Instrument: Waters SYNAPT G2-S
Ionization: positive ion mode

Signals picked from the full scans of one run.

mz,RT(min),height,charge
284.294,9.14,1.1e2,-
336.895,9.14,1.0e2,-
123.055,9.14,1.0e2,-
257.877,9.16,2.9e2,-
231.899,9.16,2.6e2,-
174.950,9.16,2.1e2,-
262.877,9.16,1.5e2,-
290.798,9.16,1.4e2,-
179.880,9.16,1.4e2,-
200.878,9.16,1.4e2,-
190.964,9.16,1.1e2,-
148.953,9.17,1.5e2,-
225.061,9.17,8.9e1,-
227.022,9.19,1.7e2,-
134.060,9.19,1.6e2,-
283.242,9.19,1.6e2,-
201.164,9.19,1.5e2,-
271.241,9.19,1.2e2,-
391.283,9.21,2.6e2,-
277.076,9.21,1.6e2,-
173.153,9.21,8.9e1,-
357.067,9.23,1.4e2,-
241.195,9.23,9.6e1,-
191.179,9.23,8.5e1,-
229.236,9.23,8.5e1,-
128.061,9.23,8.2e1,-
155.974,9.24,3.9e2,-
294.883,9.24,1.5e2,-
418.771,9.26,9.0e1,-
145.064,9.26,8.5e1,-
221.153,9.29,1.5e2,-
177.091,9.29,1.4e2,-
267.000,9.29,1.4e2,-
298.082,9.29,1.2e2,-
221.132,9.29,1.0e2,-
226.158,9.29,8.9e1,-
171.117,9.29,8.0e1,-
191.107,9.29,8.0e1,-
158.097,9.30,3.4e2,-
300.062,9.30,2.3e2,-
164.079,9.30,1.2e2,-
221.117,9.30,9.3e1,-
373.099,9.30,8.4e1,-
336.892,9.32,1.2e2,-
163.148,9.32,1.2e2,-
329.862,9.32,9.4e1,-
239.179,9.32,9.0e1,-
153.068,9.32,8.7e1,-
185.894,9.34,4.0e2,-
285.872,9.34,3.9e2,-
275.887,9.34,3.8e2,-
262.892,9.34,3.7e2,-
130.966,9.34,3.5e2,-
162.969,9.34,3.4e2,-
108.959,9.34,3.2e2,-
174.951,9.34,3.1e2,-
274.857,9.34,3.0e2,-
292.867,9.34,2.7e2,-
134.974,9.34,2.5e2,-
276.893,9.34,2.4e2,-
177.865,9.34,2.3e2,-
143.859,9.34,2.2e2,-
200.878,9.34,2.2e2,-
280.888,9.34,2.1e2,-
196.883,9.34,2.1e2,-
195.875,9.34,1.7e2,-
212.907,9.34,1.4e2,-
265.875,9.35,3.3e2,-
178.873,9.35,2.4e2,-
266.874,9.35,2.1e2,-
173.869,9.35,1.5e2,-
301.061,9.37,1.3e2,-
178.131,9.39,4.1e2,-
371.101,9.39,4.1e2,-
161.132,9.39,3.2e2,-
203.143,9.39,2.5e2,-
282.222,9.39,2.2e2,-
201.046,9.39,2.2e2,-
150.026,9.39,1.7e2,-
203.106,9.39,1.4e2,-
105.070,9.39,1.1e2,-
188.129,9.39,9.9e1,-
185.133,9.39,8.5e1,-
255.210,9.41,1.8e2,-
201.163,9.41,1.7e2,-
253.143,9.41,1.1e2,-
145.064,9.41,9.2e1,-
180.066,9.41,8.9e1,-
204.888,9.43,2.7e2,-
276.898,9.43,2.0e2,-
263.872,9.43,1.8e2,-
198.897,9.43,1.5e2,-
220.882,9.43,1.5e2,-
153.927,9.43,9.1e1,-
118.979,9.45,2.4e2,-
301.058,9.47,1.4e2,-
132.044,9.47,1.2e2,-
237.221,9.47,1.2e2,-
175.148,9.47,1.1e2,-
247.242,9.47,9.3e1,-
